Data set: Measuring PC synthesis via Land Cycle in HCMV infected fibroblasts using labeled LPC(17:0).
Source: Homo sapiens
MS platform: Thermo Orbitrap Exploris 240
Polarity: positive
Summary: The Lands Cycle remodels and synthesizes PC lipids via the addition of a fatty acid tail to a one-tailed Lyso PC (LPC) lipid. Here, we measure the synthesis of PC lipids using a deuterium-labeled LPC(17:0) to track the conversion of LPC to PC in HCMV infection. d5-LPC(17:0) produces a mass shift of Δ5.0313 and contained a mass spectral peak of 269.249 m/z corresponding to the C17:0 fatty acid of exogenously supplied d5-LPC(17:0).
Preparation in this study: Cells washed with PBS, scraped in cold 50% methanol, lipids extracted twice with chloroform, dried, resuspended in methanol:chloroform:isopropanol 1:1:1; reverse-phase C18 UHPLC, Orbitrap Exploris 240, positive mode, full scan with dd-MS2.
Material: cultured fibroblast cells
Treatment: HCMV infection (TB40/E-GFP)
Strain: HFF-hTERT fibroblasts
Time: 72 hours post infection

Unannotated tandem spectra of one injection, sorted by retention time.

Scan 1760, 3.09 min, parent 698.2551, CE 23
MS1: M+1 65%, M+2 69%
80.9477 55
189.8273 42
221.0848 65
239.0954 100
248.9256 44
276.7129 40
295.1020 72
344.7370 41
348.7240 41
594.0450 46
676.7497 50
686.9794 44

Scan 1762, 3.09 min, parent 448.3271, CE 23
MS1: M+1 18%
59.1474 69
63.6866 60
82.7402 69
94.0853 67
134.6391 71
157.5119 64
202.0659 100
292.6787 60

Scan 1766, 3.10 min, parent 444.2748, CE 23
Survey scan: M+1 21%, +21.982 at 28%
68.9649 100
92.8725 80
143.1220 83
178.0831 76
198.1668 80
298.3472 92

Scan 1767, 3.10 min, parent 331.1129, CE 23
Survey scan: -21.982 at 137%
62.9799 13
62.9816 50
80.9478 11
177.9038 10
253.1312 13
331.1127 100

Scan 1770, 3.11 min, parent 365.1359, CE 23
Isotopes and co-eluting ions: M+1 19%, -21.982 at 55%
52.0720 1
77.8849 1
145.1725 1
365.1357 100

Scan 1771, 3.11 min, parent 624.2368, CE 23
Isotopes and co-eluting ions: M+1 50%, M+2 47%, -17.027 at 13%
69.9427 55
75.9438 58
137.9323 53
149.1014 51
173.0052 55
239.0954 62
284.9471 51
295.1034 100
299.2599 58
472.9009 49

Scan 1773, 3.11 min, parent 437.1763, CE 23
59.0122 5
66.9601 5
284.8435 5
402.3351 11
420.3467 7
437.1762 100

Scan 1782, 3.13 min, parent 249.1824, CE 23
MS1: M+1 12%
72.0065 1
114.9148 1
176.9278 1
238.8926 1
249.1825 100

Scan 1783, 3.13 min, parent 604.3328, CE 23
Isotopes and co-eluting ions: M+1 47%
92.9442 84
95.9343 100
103.9235 90
232.9570 90
473.7341 98

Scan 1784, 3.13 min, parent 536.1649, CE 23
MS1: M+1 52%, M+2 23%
82.9766 24
281.0518 25
290.8323 25
299.0619 100
407.4464 22
415.0363 62
490.9151 24
525.9581 23

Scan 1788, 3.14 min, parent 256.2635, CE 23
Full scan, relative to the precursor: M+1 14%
256.2634 100

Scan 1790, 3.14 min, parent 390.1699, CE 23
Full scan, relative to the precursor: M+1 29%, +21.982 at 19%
55.0672 48
59.8875 55
66.0956 49
184.9674 50
200.7596 50
268.0974 100
374.8969 53

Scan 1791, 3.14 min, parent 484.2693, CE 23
133.0860 100
185.0753 79
227.0004 80
228.0775 78
390.2267 73

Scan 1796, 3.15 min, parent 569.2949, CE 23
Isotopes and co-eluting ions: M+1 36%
182.9915 59
202.0889 100
260.1113 59
312.2170 69
341.1925 63
549.1377 57

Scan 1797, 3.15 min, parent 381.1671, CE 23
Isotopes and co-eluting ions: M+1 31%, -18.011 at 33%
87.0363 9
102.9936 7
162.0435 9
202.0888 14
355.2712 10
381.1677 100

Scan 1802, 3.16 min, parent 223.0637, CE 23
102.9354 6
121.8312 6
159.7977 4
207.0327 9
223.0637 100

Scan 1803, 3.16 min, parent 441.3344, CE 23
64.9778 9
83.9038 10
127.0992 11
133.8939 10
177.0535 9
288.7278 14
342.7383 11
441.3336 100

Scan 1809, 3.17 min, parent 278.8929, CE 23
81.9200 88
96.9936 96
180.0596 89
266.0485 100

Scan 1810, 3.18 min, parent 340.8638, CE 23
61.9864 40
80.9478 100
85.0561 35
173.0959 65

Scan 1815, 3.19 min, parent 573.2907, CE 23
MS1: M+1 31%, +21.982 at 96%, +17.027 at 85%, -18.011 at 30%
202.0658 100
222.8928 53
519.4678 66

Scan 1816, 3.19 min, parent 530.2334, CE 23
79.9921 6
202.1422 5
366.0912 6
382.6729 5
530.2336 100

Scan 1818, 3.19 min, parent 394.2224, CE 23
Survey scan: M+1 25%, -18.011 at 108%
58.9043 100

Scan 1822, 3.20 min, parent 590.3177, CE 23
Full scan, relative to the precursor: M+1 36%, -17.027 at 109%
80.9480 96
104.9947 94
125.9165 86
149.8905 86
226.1589 86
422.8481 100
424.2254 81
560.7934 92

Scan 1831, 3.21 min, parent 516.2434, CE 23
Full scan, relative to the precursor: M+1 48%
202.0657 4
217.0822 3
346.0924 2
385.3261 2
406.0179 2
516.2435 100

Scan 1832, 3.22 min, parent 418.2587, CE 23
50.9455 88
103.9845 100
183.1378 79
185.1155 85
273.8506 85
416.4185 85

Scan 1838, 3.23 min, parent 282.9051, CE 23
81.9868 66
143.8648 60
163.0496 68
202.0655 100
226.7503 63

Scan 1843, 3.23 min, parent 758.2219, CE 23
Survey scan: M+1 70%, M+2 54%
80.9479 8
93.0750 4
142.0060 4
149.0450 9
167.0555 10
221.0848 16
225.0434 15
239.0950 14
281.0508 31
295.1040 13
299.0616 100
299.0816 7
341.0187 14
355.0702 40
359.0289 33
415.0364 43
429.0888 57
503.1070 55
582.2148 4
626.1268 5
717.4489 4
758.2219 8

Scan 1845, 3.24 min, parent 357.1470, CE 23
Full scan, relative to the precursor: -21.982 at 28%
53.0255 5
73.0466 4
80.9472 5
91.0572 6
357.1468 100

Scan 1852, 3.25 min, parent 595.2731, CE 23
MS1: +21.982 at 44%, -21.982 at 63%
80.9478 6
89.0049 8
107.0639 6
225.0161 6
229.9169 6
305.3554 6
331.8742 7
449.8773 7
450.4240 6
502.6938 6
595.2717 100

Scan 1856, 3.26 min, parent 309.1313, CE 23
145.8421 4
174.0581 17
230.0643 4
263.1209 5
309.1294 100

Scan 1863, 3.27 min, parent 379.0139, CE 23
66.9884 89
67.0141 79
100.9890 89
134.0337 94
145.0637 93
295.2846 88
300.2959 100

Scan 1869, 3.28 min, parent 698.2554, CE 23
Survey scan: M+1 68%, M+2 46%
80.9479 68
118.9997 37
143.0170 36
149.9633 40
239.0955 100
295.1037 77
299.0601 40
369.1227 79
465.3264 44
539.1454 43

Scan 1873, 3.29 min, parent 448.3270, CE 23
63.9049 100
64.0045 91
83.0691 96
217.8053 93
233.9197 96

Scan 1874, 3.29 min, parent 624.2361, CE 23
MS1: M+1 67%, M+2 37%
76.2514 85
89.7189 82
114.6675 100
225.8634 79
310.8466 83
393.2154 75

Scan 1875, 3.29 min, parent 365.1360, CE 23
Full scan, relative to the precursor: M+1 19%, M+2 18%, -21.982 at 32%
57.8609 5
59.6030 4
95.5689 4
108.5297 5
120.3689 5
218.6838 5
224.4107 5
243.1494 5
365.1352 100

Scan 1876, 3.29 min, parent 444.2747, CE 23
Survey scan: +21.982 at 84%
158.0681 50
181.9975 48
195.9513 47
202.0891 100
255.7417 50

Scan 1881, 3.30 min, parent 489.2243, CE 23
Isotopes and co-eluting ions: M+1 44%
130.1562 7
156.0425 6
356.8417 8
401.9849 6
411.3574 8
489.2249 100

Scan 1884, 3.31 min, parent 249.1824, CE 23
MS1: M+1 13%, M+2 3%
82.9313 1
113.1014 1
129.0696 1
150.8125 1
231.1804 1
249.1825 100

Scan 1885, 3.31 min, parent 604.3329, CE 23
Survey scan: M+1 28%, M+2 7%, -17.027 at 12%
102.9292 94
395.9983 100
476.9380 89
530.2563 77

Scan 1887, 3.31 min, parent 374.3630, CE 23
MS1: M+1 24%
62.0002 2
63.9569 2
145.1644 2
176.8745 2
374.3629 100

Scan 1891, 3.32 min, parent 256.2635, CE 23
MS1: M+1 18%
202.0891 1
256.2634 100

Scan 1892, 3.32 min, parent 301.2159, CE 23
59.8967 5
66.9750 5
78.9080 5
102.0778 5
120.9227 5
163.8193 5
191.0960 5
210.8441 5
210.9790 5
245.0780 7
279.2540 6
301.2161 100

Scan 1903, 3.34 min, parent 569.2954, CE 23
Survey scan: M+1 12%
80.9477 47
229.2820 47
256.9559 50
295.0077 58
371.1634 100
378.9479 52
424.3675 45
430.1342 59
501.1205 79

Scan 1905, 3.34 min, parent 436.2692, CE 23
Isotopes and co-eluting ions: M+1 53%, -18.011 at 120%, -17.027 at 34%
55.0319 74
210.9693 70
222.8778 98
337.3376 82
430.1763 100

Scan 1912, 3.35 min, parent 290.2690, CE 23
116.0917 4
155.0330 3
175.1298 4
246.9784 4
276.9861 7
290.2690 100

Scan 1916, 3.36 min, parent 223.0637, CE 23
223.0636 100
223.1114 39
223.1333 14
223.1482 8
223.1701 21
223.2055 29

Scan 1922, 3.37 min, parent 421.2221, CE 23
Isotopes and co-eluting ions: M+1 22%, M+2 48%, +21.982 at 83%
77.8863 51
103.9185 58
103.9896 56
150.1324 62
202.0888 100
298.7159 54
340.7580 56

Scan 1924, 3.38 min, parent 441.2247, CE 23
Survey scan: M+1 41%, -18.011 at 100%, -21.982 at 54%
72.8888 5
184.0212 5
389.6736 6
441.2243 100

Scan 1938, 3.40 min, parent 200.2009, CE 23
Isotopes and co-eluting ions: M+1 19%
88.0757 1
200.2008 100

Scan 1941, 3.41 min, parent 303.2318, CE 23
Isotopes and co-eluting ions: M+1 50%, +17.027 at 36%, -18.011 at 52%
66.9287 4
202.0890 8
237.1352 6
246.9736 4
285.2216 4
303.2320 100

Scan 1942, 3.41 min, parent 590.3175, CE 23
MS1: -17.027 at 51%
64.9234 55
124.9314 50
202.0891 100
454.8528 57
513.6871 58
568.1595 62

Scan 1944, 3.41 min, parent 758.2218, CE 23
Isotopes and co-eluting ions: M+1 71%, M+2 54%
80.9479 11
92.8709 5
149.0450 13
167.0555 10
221.0841 12
225.0426 9
239.0951 22
281.0513 23
299.0615 100
355.0693 32
359.0282 36
390.3050 5
415.0365 30
427.7526 5
429.0882 59
503.1074 50

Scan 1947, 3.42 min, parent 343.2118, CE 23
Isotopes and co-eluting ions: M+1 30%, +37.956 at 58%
51.8637 100
58.1637 87
70.9569 78
79.6847 77
79.6970 77
104.3114 92
121.2543 88
160.4827 87
206.3803 81
274.4355 85
280.3682 82
292.9698 92

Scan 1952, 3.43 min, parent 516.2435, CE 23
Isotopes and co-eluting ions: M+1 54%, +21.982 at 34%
57.9921 6
121.1481 5
124.0367 5
130.0749 5
150.8522 5
333.6635 5
450.7031 5
516.2432 100

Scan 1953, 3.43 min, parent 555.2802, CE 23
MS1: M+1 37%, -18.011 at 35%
131.1651 90
331.0911 89
334.1281 90
346.0698 88
357.1472 93
366.2266 82
459.2257 100
489.7547 86
508.7303 80

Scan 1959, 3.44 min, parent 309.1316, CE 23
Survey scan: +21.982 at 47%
174.0585 18
189.1855 5
263.1224 6
283.0133 6
309.1294 100

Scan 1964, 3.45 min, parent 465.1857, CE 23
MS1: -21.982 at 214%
62.9817 12
85.0330 9
93.8754 9
421.1956 11
427.5089 10
439.2070 100
465.1851 59

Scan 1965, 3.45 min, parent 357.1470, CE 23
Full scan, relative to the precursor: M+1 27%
223.1349 7
304.0721 8
357.1471 100

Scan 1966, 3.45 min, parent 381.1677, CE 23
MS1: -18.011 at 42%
61.0235 6
181.1654 6
316.7513 6
381.1679 100

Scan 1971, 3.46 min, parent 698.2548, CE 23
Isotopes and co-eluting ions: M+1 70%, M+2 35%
117.0711 36
202.0889 72
225.0422 44
295.1036 100
369.1224 77

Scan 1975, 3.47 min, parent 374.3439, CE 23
69.9845 88
103.1063 100
103.9950 83
119.0245 77
164.8706 82
172.0325 74
174.1597 77
190.9821 82
219.1781 84
334.9358 82

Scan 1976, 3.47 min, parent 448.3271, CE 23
52.4616 86
55.2474 72
57.2961 71
63.6686 75
75.2458 72
85.9046 100
101.0350 90
137.5052 83
190.3138 70
265.3423 81

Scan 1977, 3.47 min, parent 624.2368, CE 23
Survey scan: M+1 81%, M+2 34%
82.9450 82
204.2101 100
469.9396 92
590.5985 98
